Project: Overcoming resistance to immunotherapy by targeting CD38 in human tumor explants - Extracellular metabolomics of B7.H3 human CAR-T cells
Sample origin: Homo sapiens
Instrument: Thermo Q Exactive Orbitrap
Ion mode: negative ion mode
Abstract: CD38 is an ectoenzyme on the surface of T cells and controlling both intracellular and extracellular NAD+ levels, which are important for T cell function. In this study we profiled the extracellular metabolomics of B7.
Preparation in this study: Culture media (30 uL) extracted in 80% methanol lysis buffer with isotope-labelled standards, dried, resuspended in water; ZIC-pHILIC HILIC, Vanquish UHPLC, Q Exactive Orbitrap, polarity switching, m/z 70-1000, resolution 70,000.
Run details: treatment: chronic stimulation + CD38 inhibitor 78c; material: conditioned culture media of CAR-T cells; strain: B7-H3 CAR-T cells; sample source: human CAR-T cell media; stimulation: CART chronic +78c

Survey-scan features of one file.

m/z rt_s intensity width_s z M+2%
95.986 1084 2.9e6 6 - -
328.888 1084 1.4e6 14 - -
603.771 1084 1.3e6 6 - -
636.758 1084 1.1e6 7 - -
477.810 1084 1.1e6 8 1 -
583.775 1084 1.0e6 7 - -
717.724 1084 5.3e5 7 - -
770.710 1084 5.2e5 6 - -
664.741 1084 5.0e5 8 1 -
686.738 1084 4.6e5 6 - -
286.896 1084 4.5e5 10 - -
752.712 1084 3.9e5 7 - -
550.787 1084 3.5e5 5 - -
200.957 1084 3.2e5 15 - -
372.878 1084 3.2e5 8 - -
790.703 1084 3.1e5 7 - -
872.650 1085 1.3e6 8 - -
516.797 1085 1.3e6 12 - -
591.762 1085 9.5e5 7 1 -
705.715 1085 7.6e5 5 1 -
978.615 1085 7.5e5 8 - -
697.728 1085 6.7e5 7 - -
425.330 1085 4.5e5 8 - -
619.747 1085 4.4e5 8 - -
622.764 1085 4.3e5 9 - -
558.776 1085 3.6e5 5 - -
758.699 1085 3.4e5 5 - -
811.680 1085 2.8e5 6 - -
372.348 1085 2.7e5 7 - -
660.719 1086 2.5e6 9 1 26
371.846 1086 2.2e6 9 1 -
288.895 1086 2.1e6 14 - -
391.842 1086 1.6e6 8 1 -
766.686 1086 1.5e6 8 - -
485.797 1086 9.8e5 8 1 -
611.760 1086 9.0e5 6 1 -
652.731 1086 7.0e5 7 1 -
700.713 1086 6.5e5 10 - -
596.744 1086 4.4e5 9 - -
672.728 1086 4.2e5 7 - -
994.588 1086 4.1e5 6 - -
890.623 1086 3.7e5 6 - -
768.685 1086 3.5e5 7 - -
220.944 1086 2.9e5 9 - -
594.746 1087 2.2e6 9 - -
222.923 1087 1.6e6 15 - -
676.695 1087 1.2e6 9 1 29
300.872 1087 9.7e5 14 - -
379.833 1087 8.6e5 10 1 -
888.624 1087 8.6e5 7 - -
782.659 1087 8.2e5 9 - -
599.749 1087 6.9e5 7 1 -
441.802 1087 6.8e5 8 - -
798.633 1087 6.3e5 10 - -
904.597 1087 5.9e5 8 - -
638.738 1087 5.7e5 6 - -
399.830 1087 5.6e5 9 - -
218.926 1087 5.6e5 13 - -
607.736 1087 5.5e5 7 - -
716.686 1087 5.2e5 10 - -
410.834 1087 4.6e5 10 - -
627.733 1087 4.5e5 6 1 -
713.702 1087 4.3e5 6 - -
494.783 1087 3.5e5 7 - -
206.928 1087 3.4e5 14 - -
784.659 1087 3.4e5 6 - -
702.711 1087 3.3e5 6 - -
680.717 1087 3.2e5 6 - -
612.720 1087 3.0e5 10 - -
620.746 1087 2.9e5 6 - -
452.812 1087 2.7e5 5 - -
306.867 1087 2.6e5 14 - -
721.689 1087 2.6e5 9 - -
440.802 1088 1.1e6 10 - -
610.722 1088 8.8e5 12 - -
161.957 1088 7.9e5 18 - -
493.784 1088 6.3e5 9 - -
501.771 1088 4.6e5 8 - -
202.940 1088 4.1e5 20 - -
388.851 1088 3.0e5 14 - -
502.771 1088 2.6e5 10 - -
532.771 1089 1.1e6 10 - -
548.745 1089 7.8e5 12 - -
344.862 1089 7.4e5 12 - -
134.973 1089 6.6e5 6 - -
668.706 1089 3.8e5 7 1 -
920.570 1089 2.9e5 10 - -
509.758 1089 2.8e5 10 - -
694.667 1089 2.7e5 10 - -
156.952 1091 2.7e6 20 - -
570.728 1091 2.0e6 13 1 30
304.869 1091 1.6e6 15 - -
140.939 1091 1.1e6 16 - -
119.001 1091 4.8e5 22 - -
426.808 1091 4.6e5 15 - -
814.606 1091 3.6e5 13 - -
387.820 1091 3.4e5 12 - -
732.660 1091 3.1e5 9 - -
550.743 1091 3.0e5 8 - -
643.708 1091 2.8e5 9 - -
